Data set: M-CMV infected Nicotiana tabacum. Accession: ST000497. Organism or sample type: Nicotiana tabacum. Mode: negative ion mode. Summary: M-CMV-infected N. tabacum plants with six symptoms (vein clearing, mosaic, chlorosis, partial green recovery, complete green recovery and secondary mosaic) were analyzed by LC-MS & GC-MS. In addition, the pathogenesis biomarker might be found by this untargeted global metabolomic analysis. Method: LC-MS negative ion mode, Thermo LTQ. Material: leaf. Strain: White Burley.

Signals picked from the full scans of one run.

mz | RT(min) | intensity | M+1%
391.3 | 5.31 | 1.5e3 | -
929.5 | 5.31 | 1.4e3 | -
950.2 | 5.31 | 1.3e3 | -
525.5 | 5.32 | 2.9e3 | -
805.3 | 5.32 | 2.2e3 | 67
597.5 | 5.32 | 2.1e3 | -
259.2 | 5.32 | 1.9e3 | -
694.6 | 5.32 | 1.3e3 | -
449.5 | 5.32 | 8.7e2 | -
305.4 | 5.33 | 2.6e3 | -
457.3 | 5.33 | 1.9e3 | -
181.1 | 5.33 | 1.7e3 | -
631.5 | 5.33 | 1.3e3 | -
292.4 | 5.34 | 4.4e3 | -
456.7 | 5.34 | 3.4e3 | -
845.6 | 5.34 | 2.3e3 | -
846.9 | 5.34 | 2.2e3 | -
393.2 | 5.34 | 2.0e3 | -
806.6 | 5.34 | 2.0e3 | -
680.6 | 5.34 | 1.3e3 | -
416.4 | 5.34 | 1.2e3 | -
571.6 | 5.34 | 1.1e3 | -
139.0 | 5.34 | 8.0e2 | -
620.9 | 5.34 | 2.8e3 | -
282.8 | 5.34 | 2.8e3 | -
263.4 | 5.34 | 2.5e3 | -
853.5 | 5.34 | 1.2e3 | -
702.6 | 5.34 | 9.8e2 | -
205.2 | 5.34 | 8.4e2 | -
323.4 | 5.35 | 4.3e3 | -
756.5 | 5.35 | 4.2e3 | -
746.6 | 5.35 | 3.6e3 | -
604.6 | 5.35 | 3.2e3 | -
778.8 | 5.35 | 2.8e3 | -
459.3 | 5.35 | 2.7e3 | -
503.4 | 5.35 | 2.5e3 | -
859.2 | 5.35 | 2.2e3 | -
744.7 | 5.35 | 2.1e3 | -
429.4 | 5.35 | 1.8e3 | -
758.5 | 5.35 | 1.7e3 | -
622.9 | 5.35 | 1.6e3 | -
987.8 | 5.35 | 1.4e3 | -
141.1 | 5.35 | 1.3e3 | -
490.8 | 5.35 | 1.2e3 | -
553.5 | 5.35 | 1.2e3 | -
476.6 | 5.35 | 1.1e3 | -
453.5 | 5.35 | 1.0e3 | -
707.6 | 5.36 | 2.5e3 | -
739.8 | 5.36 | 2.2e3 | -
959.3 | 5.36 | 2.1e3 | -
363.3 | 5.36 | 1.9e3 | -
411.4 | 5.36 | 1.9e3 | -
666.7 | 5.36 | 1.5e3 | -
782.6 | 5.36 | 1.3e3 | -
644.8 | 5.37 | 4.0e3 | -
324.6 | 5.37 | 3.1e3 | -
387.3 | 5.37 | 1.8e3 | -
539.7 | 5.37 | 1.6e3 | -
457.8 | 5.37 | 1.4e3 | -
689.6 | 5.37 | 1.2e3 | -
616.7 | 5.37 | 7.7e2 | -
850.7 | 5.37 | 6.7e2 | -
481.5 | 5.37 | 4.2e3 | 50
872.8 | 5.37 | 2.7e3 | -
692.6 | 5.37 | 2.7e3 | -
722.7 | 5.37 | 2.5e3 | -
419.4 | 5.37 | 2.1e3 | -
969.5 | 5.37 | 2.0e3 | -
848.6 | 5.37 | 1.5e3 | -
968.6 | 5.37 | 1.5e3 | -
98.1 | 5.37 | 1.2e3 | -
191.2 | 5.37 | 1.2e3 | -
600.5 | 5.38 | 4.8e3 | -
352.2 | 5.38 | 4.4e3 | -
808.5 | 5.38 | 3.1e3 | -
480.7 | 5.38 | 2.6e3 | -
983.3 | 5.38 | 2.5e3 | -
338.4 | 5.38 | 2.2e3 | -
350.4 | 5.38 | 2.0e3 | -
730.8 | 5.38 | 1.9e3 | -
563.8 | 5.38 | 9.1e2 | -
861.0 | 5.39 | 3.7e3 | -
399.2 | 5.39 | 3.4e3 | -
847.3 | 5.39 | 2.9e3 | -
501.4 | 5.39 | 2.0e3 | -
955.3 | 5.39 | 1.8e3 | -
376.3 | 5.39 | 1.7e3 | -
818.0 | 5.39 | 1.6e3 | -
569.6 | 5.39 | 1.6e3 | -
950.7 | 5.39 | 9.7e2 | -
842.7 | 5.39 | 2.6e3 | -
148.1 | 5.39 | 1.6e3 | -
787.5 | 5.39 | 1.3e3 | -
351.3 | 5.40 | 4.1e3 | -
723.6 | 5.40 | 3.9e3 | 67
358.4 | 5.40 | 1.8e3 | -
218.3 | 5.40 | 1.6e3 | -
778.4 | 5.40 | 1.6e3 | -
624.2 | 5.40 | 1.2e3 | -
520.5 | 5.41 | 3.3e3 | -
607.7 | 5.41 | 1.6e3 | -
849.3 | 5.41 | 1.2e3 | -
114.0 | 5.41 | 1.2e3 | -
770.9 | 5.42 | 4.3e3 | -
441.5 | 5.42 | 4.1e3 | -
728.7 | 5.42 | 2.7e3 | -
727.7 | 5.42 | 2.2e3 | -
495.6 | 5.42 | 1.6e3 | -
606.8 | 5.42 | 1.3e3 | -
611.2 | 5.42 | 1.2e3 | -
754.4 | 5.42 | 4.7e3 | -
457.2 | 5.42 | 4.7e3 | -
541.5 | 5.42 | 4.4e3 | 43
640.4 | 5.42 | 3.4e3 | -
809.7 | 5.42 | 3.1e3 | -
476.5 | 5.42 | 2.7e3 | -
408.5 | 5.42 | 2.3e3 | -
662.9 | 5.42 | 2.2e3 | -
411.5 | 5.42 | 2.0e3 | -
816.2 | 5.42 | 2.0e3 | -
798.1 | 5.42 | 1.9e3 | -
626.7 | 5.42 | 1.7e3 | -
474.6 | 5.42 | 1.5e3 | -
625.6 | 5.42 | 1.5e3 | -
377.3 | 5.42 | 1.2e3 | -
801.7 | 5.42 | 9.4e2 | -
379.4 | 5.43 | 3.8e3 | -
511.5 | 5.43 | 2.9e3 | -
985.5 | 5.43 | 2.0e3 | -
392.6 | 5.43 | 1.7e3 | -
608.8 | 5.43 | 1.7e3 | -
978.1 | 5.43 | 1.5e3 | -
621.8 | 5.43 | 1.3e3 | -
282.4 | 5.43 | 1.2e3 | -
855.6 | 5.43 | 9.4e2 | -
959.4 | 5.44 | 2.3e3 | -
412.7 | 5.44 | 1.8e3 | -
650.7 | 5.44 | 1.6e3 | -
90.0 | 5.44 | 1.6e3 | -
580.7 | 5.44 | 1.5e3 | -
493.5 | 5.44 | 1.4e3 | -
457.6 | 5.45 | 4.0e3 | -
695.0 | 5.45 | 3.9e3 | -
456.7 | 5.45 | 3.5e3 | -
245.3 | 5.45 | 2.4e3 | -
393.3 | 5.45 | 2.4e3 | -
350.5 | 5.45 | 2.3e3 | -
516.5 | 5.45 | 2.2e3 | -
420.5 | 5.45 | 2.1e3 | -
970.6 | 5.45 | 1.5e3 | -
804.7 | 5.45 | 1.5e3 | -
233.4 | 5.45 | 1.0e3 | -
357.0 | 5.46 | 3.7e3 | -
745.2 | 5.46 | 2.5e3 | -
966.7 | 5.46 | 2.3e3 | -
707.7 | 5.46 | 2.0e3 | -
585.6 | 5.46 | 2.0e3 | -
358.3 | 5.46 | 1.6e3 | -
889.4 | 5.46 | 1.2e3 | -
717.0 | 5.46 | 2.3e3 | -
837.7 | 5.46 | 2.1e3 | 73
769.7 | 5.46 | 2.1e3 | -
263.4 | 5.46 | 1.9e3 | -
908.5 | 5.46 | 1.9e3 | -
705.5 | 5.46 | 1.7e3 | -
738.7 | 5.47 | 4.6e3 | -
499.5 | 5.47 | 3.1e3 | -
928.2 | 5.47 | 2.9e3 | -
620.8 | 5.47 | 2.9e3 | -
826.6 | 5.47 | 2.3e3 | -
827.7 | 5.47 | 2.3e3 | -
817.8 | 5.47 | 2.0e3 | -
746.6 | 5.47 | 1.9e3 | -
722.8 | 5.47 | 1.8e3 | -
226.3 | 5.47 | 1.8e3 | -
259.3 | 5.47 | 1.8e3 | -
201.2 | 5.47 | 1.2e3 | -
106.2 | 5.48 | 3.4e3 | -
951.5 | 5.48 | 3.2e3 | 82
407.5 | 5.48 | 3.0e3 | -
419.5 | 5.48 | 2.7e3 | -
370.5 | 5.48 | 2.4e3 | -
814.7 | 5.48 | 2.0e3 | -
984.4 | 5.48 | 1.9e3 | -
663.9 | 5.48 | 1.7e3 | -
962.7 | 5.48 | 1.6e3 | -
438.5 | 5.48 | 1.5e3 | -
443.5 | 5.48 | 1.5e3 | -
423.4 | 5.48 | 4.3e3 | -
735.8 | 5.48 | 3.2e3 | 55
783.7 | 5.48 | 2.9e3 | 76
708.9 | 5.48 | 2.8e3 | -
707.4 | 5.48 | 2.3e3 | -
649.5 | 5.48 | 2.3e3 | -
841.1 | 5.48 | 1.6e3 | -
607.4 | 5.48 | 1.4e3 | -
85.0 | 5.48 | 1.4e3 | -
895.6 | 5.48 | 1.1e3 | -
766.7 | 5.49 | 4.3e3 | 71
429.2 | 5.49 | 4.1e3 | -
